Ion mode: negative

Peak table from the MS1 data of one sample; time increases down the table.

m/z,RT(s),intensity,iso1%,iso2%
917.704,1019,7.1e0,-,-
655.380,1020,3.2e1,-,-
765.417,1020,1.8e1,-,-
407.284,1020,1.0e1,-,-
572.423,1021,3.3e1,-,-
118.904,1021,2.4e1,-,-
178.847,1021,1.5e1,-,-
568.457,1021,1.4e1,-,-
132.993,1021,1.0e1,-,-
125.901,1021,5.1e0,-,-
763.566,1022,4.4e1,-,-
572.435,1022,3.5e1,-,-
114.940,1022,1.1e1,-,-
137.886,1022,1.1e1,-,-
998.567,1022,7.1e0,-,-
982.591,1023,3.9e1,44,-
764.579,1023,3.1e1,-,-
713.182,1023,2.9e1,-,-
714.181,1023,2.3e1,-,-
713.195,1023,2.7e1,-,-
569.454,1023,1.2e1,-,-
972.575,1023,1.0e1,-,-
452.416,1024,4.0e1,-,-
683.496,1024,2.9e1,-,-
717.566,1024,2.7e1,48,-
789.219,1024,8.6e0,-,-
236.820,1024,2.8e1,-,-
684.523,1024,2.1e1,-,-
541.431,1024,1.9e1,-,-
438.346,1024,1.7e1,-,-
795.611,1024,6.1e0,-,-
806.627,1025,3.5e1,-,-
691.540,1025,2.9e1,-,-
118.901,1025,2.6e1,-,-
220.828,1025,2.3e1,-,-
926.232,1025,2.1e1,-,-
1002.280,1025,8.1e0,-,-
909.523,1025,3.0e1,-,-
910.565,1025,1.7e1,-,-
755.596,1025,6.0e0,-,-
184.865,1026,2.9e1,-,-
667.520,1026,1.5e1,-,-
1353.000,1026,7.1e0,-,-
679.455,1027,8.1e0,-,-
692.539,1028,1.8e1,-,-
150.889,1028,1.7e1,-,-
869.478,1028,1.6e1,-,-
102.933,1028,1.5e1,-,-
459.330,1028,7.1e0,-,-
685.500,1028,1.4e1,-,-
805.621,1029,5.2e1,-,-
263.168,1029,3.4e1,-,-
593.478,1029,1.9e1,-,-
237.821,1029,1.1e1,-,-
120.900,1029,8.8e0,-,-
764.594,1029,3.4e1,-,-
853.504,1029,1.1e1,-,-
655.452,1029,1.1e1,-,-
132.926,1029,8.0e0,-,-
485.283,1030,3.5e1,-,-
691.529,1030,3.4e1,-,-
572.425,1030,3.3e1,-,-
145.929,1030,8.7e0,-,-
807.621,1030,2.4e1,-,-
326.192,1030,9.1e0,-,-
741.515,1030,7.1e0,-,-
437.345,1031,4.3e1,-,-
236.816,1031,3.4e1,-,-
653.480,1031,2.1e1,-,-
737.601,1031,1.2e1,-,-
797.542,1032,3.8e1,-,-
599.371,1032,1.9e1,38,-
132.904,1032,1.8e1,-,-
339.199,1032,1.4e1,-,-
118.900,1032,2.8e1,-,-
763.572,1033,5.2e1,-,-
916.674,1033,1.2e1,-,-
637.459,1033,5.1e0,-,-
925.228,1033,2.8e1,-,-
717.576,1033,2.1e1,-,-
182.986,1033,1.9e1,-,-
406.277,1034,3.4e1,-,-
681.519,1034,2.7e1,-,-
195.811,1034,1.2e1,-,-
120.902,1034,1.1e1,-,-
135.897,1034,4.4e1,-,-
573.444,1034,1.7e1,-,-
265.149,1034,1.4e1,-,-
765.589,1035,2.4e1,-,-
407.279,1035,1.7e1,-,-
368.973,1035,1.0e1,-,-
528.455,1035,9.1e0,-,-
697.500,1035,3.8e1,-,-
176.844,1035,1.0e1,-,-
145.922,1035,1.0e1,-,-
724.592,1035,7.1e0,-,-
791.480,1035,7.1e0,-,-
713.484,1036,1.4e1,-,-
495.342,1036,2.7e1,-,-
406.271,1037,3.4e1,-,-
